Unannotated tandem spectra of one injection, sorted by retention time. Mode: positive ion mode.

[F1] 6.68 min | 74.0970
53.9423: 0.8; 56.0502: 12.9; 57.0342: 6.3; 57.0705: 2.0; 74.0969: 100.0

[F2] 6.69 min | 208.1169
84.9601: 100.0; 102.9705: 14.4; 125.9862: 18.2; 143.9967: 21.7; 167.0126: 9.1

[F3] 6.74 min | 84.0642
56.0502: 100.0

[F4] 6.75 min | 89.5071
61.0291: 27.1; 72.0449: 11.8; 72.0813: 100.0

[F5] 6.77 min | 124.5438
83.0608: 100.0; 84.0449: 19.2; 84.0560: 30.0; 107.0607: 30.0

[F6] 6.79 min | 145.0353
62.9297: 17.6; 70.0840: 5.2; 78.9976: 5.6; 97.0079: 13.0; 103.9559: 4.8; 121.9662: 37.9; 122.0193: 100.0; 145.0352: 26.0

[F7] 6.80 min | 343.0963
56.9655: 83.0; 149.0484: 48.1; 197.0119: 32.6; 253.0743: 98.7; 271.0847: 37.0; 276.0899: 20.3; 279.0536: 59.8; 297.0638: 100.0; 302.0693: 31.4; 320.0792: 23.1

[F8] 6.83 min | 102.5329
56.9655: 100.0; 70.0131: 9.6; 79.0184: 33.4; 88.0236: 19.0

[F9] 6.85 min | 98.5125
56.9655: 100.0; 57.0454: 9.8

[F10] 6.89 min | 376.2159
56.9654: 21.0; 199.0635: 6.6; 335.1880: 43.8; 353.1991: 100.0; 371.2097: 20.3; 376.2148: 35.7

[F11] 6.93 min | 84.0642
56.0501: 100.0

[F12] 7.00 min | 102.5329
56.9655: 100.0; 70.0132: 10.6; 79.0183: 48.4; 88.0235: 15.6

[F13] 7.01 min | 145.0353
62.9297: 28.0; 78.9974: 7.2; 97.0079: 10.7; 103.9559: 9.2; 121.9662: 60.4; 122.0192: 100.0; 140.0295: 5.2; 145.0352: 27.9

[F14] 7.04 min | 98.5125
56.9655: 100.0; 57.0453: 7.9; 70.0657: 4.4

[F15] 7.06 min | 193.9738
58.0658: 31.4; 107.0493: 21.5; 135.0440: 100.0

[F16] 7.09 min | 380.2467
56.9655: 37.9; 321.2092: 52.5; 339.2197: 100.0; 357.1906: 6.4; 357.2303: 47.8; 362.2359: 26.9; 380.2480: 25.5

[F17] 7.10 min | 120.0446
79.0152: 7.0; 92.0501: 7.1; 102.0915: 100.0; 120.0445: 34.6

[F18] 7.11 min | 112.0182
56.9655: 21.4; 61.0404: 11.4; 68.0082: 27.6; 77.0133: 38.4; 77.0174: 7.7; 86.0184: 23.3; 89.0022: 100.0; 98.0077: 67.3; 100.0292: 5.4; 112.0180: 23.3

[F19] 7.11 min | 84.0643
56.0502: 100.0

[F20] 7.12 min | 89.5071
61.0291: 24.2; 72.0449: 10.2; 72.0813: 100.0

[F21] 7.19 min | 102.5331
56.9655: 100.0; 70.0130: 13.3; 79.0184: 43.5; 88.0235: 23.2

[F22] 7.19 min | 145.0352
62.9297: 41.5; 71.0762: 4.6; 97.0079: 13.8; 103.9560: 9.9; 121.9662: 97.0; 122.0193: 100.0; 145.0350: 26.1

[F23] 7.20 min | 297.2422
67.0548: 79.7; 69.0704: 64.5; 81.0704: 100.0; 83.0860: 53.4; 93.0701: 54.9; 95.0858: 94.8; 183.1378: 70.8; 232.9278: 67.1; 279.2313: 73.5; 297.2397: 83.9

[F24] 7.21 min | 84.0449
56.0502: 21.0; 84.0448: 100.0

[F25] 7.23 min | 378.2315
56.9660: 13.2; 337.2039: 53.2; 355.2149: 100.0; 373.2259: 15.7; 378.2306: 38.2

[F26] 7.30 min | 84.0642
56.0502: 100.0

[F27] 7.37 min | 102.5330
56.9655: 100.0; 70.0132: 7.3; 70.9929: 4.9; 79.0183: 38.5; 88.0235: 19.3

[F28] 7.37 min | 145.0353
62.9297: 45.6; 97.0082: 8.7; 103.9559: 13.2; 121.9662: 100.0; 122.0192: 72.8; 145.0352: 15.8

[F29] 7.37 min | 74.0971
56.0502: 13.1; 57.0343: 7.5; 57.0705: 3.4; 59.0172: 0.7; 69.8041: 9.2; 74.0969: 100.0

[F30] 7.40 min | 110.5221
56.9655: 4.9; 69.0453: 5.4; 72.9376: 7.5; 77.9992: 13.2; 87.0044: 100.0; 88.0046: 27.2; 88.0233: 5.0; 96.0096: 11.5; 97.0098: 14.4; 99.0136: 7.9

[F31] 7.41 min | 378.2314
56.9655: 21.2; 187.0644: 9.1; 213.0794: 6.5; 337.2043: 100.0; 355.2149: 76.5; 373.2260: 5.4; 378.2307: 45.5

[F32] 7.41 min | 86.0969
58.0657: 9.7; 69.0339: 12.4; 69.0705: 17.8; 86.0968: 100.0

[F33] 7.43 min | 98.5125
56.9655: 100.0; 57.0455: 17.1; 70.0658: 13.5

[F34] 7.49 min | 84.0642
56.0502: 100.0

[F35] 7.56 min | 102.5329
56.9655: 100.0; 70.0131: 10.4; 79.0184: 39.1; 88.0233: 16.4

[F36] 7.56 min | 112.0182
56.9655: 6.1; 68.0080: 5.0; 77.0133: 17.0; 87.0808: 4.1; 88.0044: 4.1; 89.0023: 100.0; 98.0075: 65.9; 112.0181: 24.1

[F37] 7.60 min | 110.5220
69.0453: 7.6; 72.9377: 8.2; 77.9991: 11.8; 87.0044: 100.0; 88.0046: 35.2; 88.0235: 5.1; 90.9478: 4.3; 96.0097: 9.1; 97.0098: 20.6; 99.0138: 7.8

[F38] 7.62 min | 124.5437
83.0608: 100.0; 84.0451: 16.8; 84.0558: 18.9; 107.0606: 27.1

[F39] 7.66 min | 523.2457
50.9179: 2.7; 53.9392: 2.8; 81.0706: 4.2; 95.0857: 5.4; 154.8609: 3.0; 191.0109: 3.3; 405.8322: 3.8; 460.9169: 3.7; 488.3058: 3.3; 523.2432: 100.0

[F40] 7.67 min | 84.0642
56.0502: 100.0

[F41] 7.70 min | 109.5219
69.0452: 4.8; 72.9375: 4.7; 77.9993: 12.5; 87.0044: 100.0; 96.0094: 7.6; 98.0138: 5.0

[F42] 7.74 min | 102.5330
56.9655: 100.0; 70.0132: 10.6; 79.0183: 40.6; 88.0238: 16.0

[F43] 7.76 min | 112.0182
77.0135: 6.3; 89.0023: 100.0; 97.0099: 5.7; 98.0075: 67.8; 112.0182: 26.3

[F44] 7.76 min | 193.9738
58.0658: 29.5; 107.0492: 14.8; 135.0439: 100.0

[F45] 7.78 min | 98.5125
56.0500: 6.3; 56.9654: 100.0; 57.0454: 31.0; 70.0656: 22.6

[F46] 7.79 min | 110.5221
56.9655: 4.8; 69.0453: 9.4; 72.9375: 5.7; 77.9992: 13.7; 87.0044: 100.0; 88.0046: 57.0; 90.9481: 4.6; 96.0096: 11.5; 97.0099: 24.5; 99.0136: 6.7

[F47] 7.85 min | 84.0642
56.0502: 100.0

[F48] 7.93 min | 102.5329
56.9655: 100.0; 70.0130: 13.0; 79.0183: 41.0; 88.0234: 18.4

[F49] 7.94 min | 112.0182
88.0045: 4.3; 89.0022: 100.0; 98.0076: 59.8; 112.0181: 23.4

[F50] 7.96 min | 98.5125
56.9654: 100.0; 57.0453: 65.2; 70.0656: 22.8

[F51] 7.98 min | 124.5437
83.0608: 100.0; 84.0449: 15.3; 84.0560: 18.5; 107.0606: 30.4

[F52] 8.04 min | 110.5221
69.0454: 13.2; 72.9378: 7.4; 77.9992: 12.5; 78.9994: 4.6; 87.0044: 100.0; 88.0046: 91.4; 96.0096: 12.1; 97.0098: 55.7; 99.0134: 6.8

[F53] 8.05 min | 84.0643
56.0502: 100.0; 58.0246: 5.0; 68.0814: 5.8

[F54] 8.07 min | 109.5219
67.0548: 4.5; 69.0453: 8.2; 72.9378: 4.2; 77.9991: 10.4; 87.0044: 100.0; 96.0095: 13.5; 98.0139: 10.5

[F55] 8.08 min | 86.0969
58.0658: 17.7; 69.0341: 12.5; 69.0705: 23.5; 71.9161: 4.5; 86.0968: 100.0

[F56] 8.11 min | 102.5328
56.9655: 100.0; 70.0133: 7.8; 79.0183: 46.9; 88.0234: 19.6

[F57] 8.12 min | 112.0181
88.0047: 8.0; 89.0023: 100.0; 98.0075: 59.0; 112.0181: 26.5

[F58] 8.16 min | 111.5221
70.0656: 4.6; 88.0046: 100.0; 89.0022: 45.6; 97.0098: 63.3; 98.0074: 22.7

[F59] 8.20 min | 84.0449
56.0502: 18.7; 57.0535: 1.4; 80.9880: 1.1; 84.0448: 100.0

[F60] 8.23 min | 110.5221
69.0453: 12.0; 72.9378: 5.1; 77.9991: 7.3; 78.9995: 5.5; 87.0045: 59.4; 88.0046: 100.0; 96.0097: 6.2; 97.0099: 58.9; 99.0140: 5.7

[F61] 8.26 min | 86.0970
58.0658: 5.6; 68.0500: 3.8; 69.0342: 10.7; 69.0704: 20.6; 86.0968: 100.0

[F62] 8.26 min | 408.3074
81.0190: 100.0; 94.0268: 36.8; 136.0738: 6.9; 150.0888: 8.6; 164.1045: 7.6; 178.1202: 12.0; 221.1749: 35.8; 236.1608: 9.6; 250.1778: 91.6; 266.1720: 30.7

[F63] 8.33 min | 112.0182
88.0048: 6.9; 89.0023: 100.0; 97.0097: 7.0; 98.0075: 57.9; 101.0116: 8.8; 112.0182: 31.3

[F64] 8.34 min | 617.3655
161.0538: 4.6; 221.1145: 100.0; 343.2218: 4.5; 419.2396: 94.0

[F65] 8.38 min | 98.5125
56.9654: 100.0; 57.0454: 92.1; 70.0658: 31.7; 71.0498: 28.5

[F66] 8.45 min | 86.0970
55.9324: 3.6; 58.0657: 16.4; 69.0342: 9.2; 69.0704: 23.8; 86.0968: 100.0

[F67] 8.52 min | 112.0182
88.0044: 4.6; 89.0023: 100.0; 97.0098: 5.7; 98.0075: 60.4; 101.0116: 5.6; 112.0180: 31.7

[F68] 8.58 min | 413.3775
69.0704: 36.4; 81.0703: 46.6; 95.0859: 42.3; 105.0701: 30.7; 109.1014: 29.5; 133.1007: 29.5; 145.1010: 26.4; 159.1165: 50.6; 395.3674: 95.6; 413.3826: 100.0

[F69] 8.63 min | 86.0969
58.0658: 15.4; 69.0341: 6.0; 69.0706: 11.3; 71.0737: 3.3; 86.0968: 100.0

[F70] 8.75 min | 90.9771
55.3665: 14.2; 60.6931: 12.7; 65.0393: 57.6; 69.6222: 67.2; 69.6265: 100.0

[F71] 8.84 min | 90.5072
55.2336: 4.7; 72.0813: 100.0

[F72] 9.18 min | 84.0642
56.0502: 87.0; 57.0535: 100.0; 84.0639: 73.5

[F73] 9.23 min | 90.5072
70.9597: 29.0; 72.0814: 100.0

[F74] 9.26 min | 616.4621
319.2236: 13.7; 320.2270: 12.8; 335.2162: 1.3; 336.2224: 1.2; 616.4614: 100.0

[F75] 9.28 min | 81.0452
54.0345: 100.0; 79.0546: 5.0; 81.0451: 67.4

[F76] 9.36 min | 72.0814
53.0392: 1.7; 55.0186: 2.9; 55.0549: 40.8; 56.0501: 2.9; 57.0580: 13.6; 72.0813: 100.0

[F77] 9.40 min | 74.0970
56.0502: 17.9; 57.0342: 1.5; 57.0705: 3.0; 74.0969: 100.0

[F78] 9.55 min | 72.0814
55.0185: 2.6; 55.0549: 35.7; 56.0501: 2.1; 57.0579: 11.0; 72.0813: 100.0

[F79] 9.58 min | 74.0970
56.0502: 23.2; 57.0341: 1.6; 57.0706: 2.4; 74.0969: 100.0

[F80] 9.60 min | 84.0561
56.0502: 57.0; 57.0535: 100.0; 84.0562: 52.8

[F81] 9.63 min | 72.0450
54.0345: 4.7; 55.0185: 7.8; 55.0549: 100.0; 56.0502: 7.1; 57.0580: 30.7; 72.0449: 43.7

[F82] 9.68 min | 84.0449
56.0502: 56.1; 57.0535: 100.0; 84.0448: 79.8

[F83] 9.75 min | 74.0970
56.0502: 37.4; 57.0341: 2.5; 57.0705: 2.2; 74.0969: 100.0

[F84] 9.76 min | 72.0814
54.0346: 2.1; 55.0185: 3.2; 55.0549: 31.5; 56.0501: 2.7; 57.0580: 10.5; 72.0813: 100.0

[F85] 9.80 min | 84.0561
56.0502: 57.0; 57.0535: 100.0; 84.0562: 54.4

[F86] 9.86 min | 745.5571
93.0698: 4.1; 319.2239: 100.0; 447.3074: 17.8; 745.5582: 85.4

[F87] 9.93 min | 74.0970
56.0502: 53.3; 57.0342: 2.9; 57.0706: 2.9; 74.0969: 100.0

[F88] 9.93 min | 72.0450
53.0393: 5.3; 54.0346: 4.8; 55.0186: 14.3; 55.0550: 100.0; 56.0502: 8.6; 57.0580: 38.9; 69.4667: 7.0; 72.0449: 56.9

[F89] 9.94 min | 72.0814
53.0393: 1.2; 54.0345: 1.1; 55.0185: 3.3; 55.0549: 27.9; 56.0502: 2.2; 57.0580: 11.1; 72.0813: 100.0

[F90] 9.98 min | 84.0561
56.0502: 52.1; 57.0536: 100.0; 84.0562: 55.8

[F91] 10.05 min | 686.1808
73.0473: 31.0; 91.0577: 65.9; 114.0734: 23.6; 223.0632: 36.3; 225.0424: 100.0; 266.9981: 22.6; 285.0094: 34.5; 299.0608: 75.2; 355.0692: 81.3; 371.1009: 26.8

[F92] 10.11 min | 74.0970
56.0502: 55.0; 57.0341: 3.0; 74.0969: 100.0

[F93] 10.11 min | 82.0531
54.0345: 42.9; 55.0379: 100.0; 56.0502: 4.1; 65.0391: 4.5; 67.0296: 19.5; 67.0422: 20.8; 82.0530: 41.6

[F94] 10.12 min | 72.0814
54.0345: 1.3; 55.0186: 3.5; 55.0549: 27.8; 56.0502: 1.9; 57.0580: 11.7; 70.0657: 1.2; 72.0813: 100.0

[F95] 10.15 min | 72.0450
53.0394: 4.7; 55.0186: 11.6; 55.0549: 100.0; 56.0502: 6.9; 57.0580: 38.1; 72.0449: 40.9

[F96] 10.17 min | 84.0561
56.0502: 52.9; 57.0535: 100.0; 67.0296: 4.4; 67.0549: 4.1; 84.0562: 66.3

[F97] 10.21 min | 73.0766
56.0502: 56.3; 73.0765: 100.0

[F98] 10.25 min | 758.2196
73.0473: 42.3; 91.0577: 72.9; 114.0734: 28.8; 149.0449: 20.7; 167.0552: 47.2; 225.0424: 26.6; 239.0952: 23.5; 299.0610: 100.0; 344.9759: 19.2; 359.0281: 26.4

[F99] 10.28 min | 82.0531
54.0346: 40.6; 55.0379: 100.0; 67.0297: 15.4; 67.0422: 16.8; 82.0530: 33.5

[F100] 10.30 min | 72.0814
54.0345: 1.0; 55.0186: 4.2; 55.0550: 25.4; 56.0502: 1.7; 57.0580: 10.3; 70.0655: 1.2; 72.0813: 100.0

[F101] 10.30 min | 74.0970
56.0502: 49.5; 57.0342: 3.9; 57.0705: 2.6; 74.0969: 100.0

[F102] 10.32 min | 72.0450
55.0185: 13.1; 55.0549: 100.0; 56.0502: 7.3; 57.0580: 39.6; 70.0657: 5.0; 72.0450: 44.7

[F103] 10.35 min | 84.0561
56.0502: 58.5; 57.0535: 100.0; 67.0297: 4.2; 67.0549: 4.6; 84.0562: 66.9

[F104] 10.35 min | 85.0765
56.0502: 3.4; 57.0454: 4.4; 58.0658: 15.1; 68.0501: 25.8; 85.0764: 100.0

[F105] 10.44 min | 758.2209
73.0473: 38.9; 91.0578: 80.6; 114.0735: 29.6; 149.0448: 24.6; 167.0553: 43.7; 225.0426: 30.2; 239.0945: 22.8; 299.0611: 100.0; 359.0276: 28.2; 429.0876: 20.8

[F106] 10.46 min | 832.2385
73.0473: 49.7; 91.0577: 95.2; 114.0735: 40.4; 149.0446: 25.3; 167.0554: 42.7; 225.0430: 25.7; 239.0944: 33.9; 285.0088: 29.2; 299.0610: 70.1; 355.0692: 100.0

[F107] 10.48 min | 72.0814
54.0345: 1.1; 55.0185: 5.3; 55.0549: 28.3; 56.0502: 2.0; 57.0580: 11.6; 72.0813: 100.0

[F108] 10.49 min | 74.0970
56.0502: 40.7; 57.0342: 3.2; 57.0705: 2.0; 74.0969: 100.0

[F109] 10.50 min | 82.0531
54.0345: 43.6; 55.0379: 100.0; 67.0297: 10.2; 67.0423: 16.0; 82.0530: 29.0

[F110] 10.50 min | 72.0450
53.0393: 4.3; 55.0186: 18.4; 55.0550: 100.0; 56.0502: 7.3; 57.0580: 38.7; 70.0657: 4.8; 72.0450: 40.5

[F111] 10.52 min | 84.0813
56.0502: 57.6; 57.0535: 100.0; 67.0298: 5.3; 67.0548: 6.7; 84.0812: 58.3

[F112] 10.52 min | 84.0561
56.0502: 63.1; 57.0535: 100.0; 67.0296: 6.8; 67.0548: 5.9; 84.0562: 89.8

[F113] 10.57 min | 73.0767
56.0502: 62.6; 73.0766: 100.0

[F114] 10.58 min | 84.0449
56.0502: 60.2; 57.0535: 100.0; 67.0297: 6.2; 67.0548: 5.8; 84.0449: 84.1

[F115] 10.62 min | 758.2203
73.0473: 40.2; 91.0577: 78.6; 114.0734: 27.9; 149.0449: 25.9; 167.0552: 44.3; 225.0424: 28.5; 239.0942: 21.5; 299.0609: 100.0; 359.0276: 30.6; 429.0893: 21.3

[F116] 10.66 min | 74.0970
56.0502: 33.7; 57.0342: 2.1; 57.0705: 2.0; 74.0969: 100.0

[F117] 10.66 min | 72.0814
53.0393: 1.1; 55.0185: 4.2; 55.0549: 27.3; 56.0502: 2.0; 57.0580: 12.1; 70.0656: 1.1; 72.0813: 100.0

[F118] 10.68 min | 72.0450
53.0393: 4.2; 55.0186: 16.6; 55.0550: 100.0; 56.0502: 8.4; 57.0580: 43.3; 70.0658: 5.7; 72.0449: 39.4

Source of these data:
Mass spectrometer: Q Exactive Plus
Sample: material: backyard soil; method: C18 reverse phase, positive mode, Q Exactive Plus; state: CA; extract: methanol/dichloromethane/ethyl acetate/acetonitrile 1:1:1:1; setting: city: Ladera Ranch
Study: Universtiy of Oklahoma USA soils 2019
Keywords: soil, citizen science
Repository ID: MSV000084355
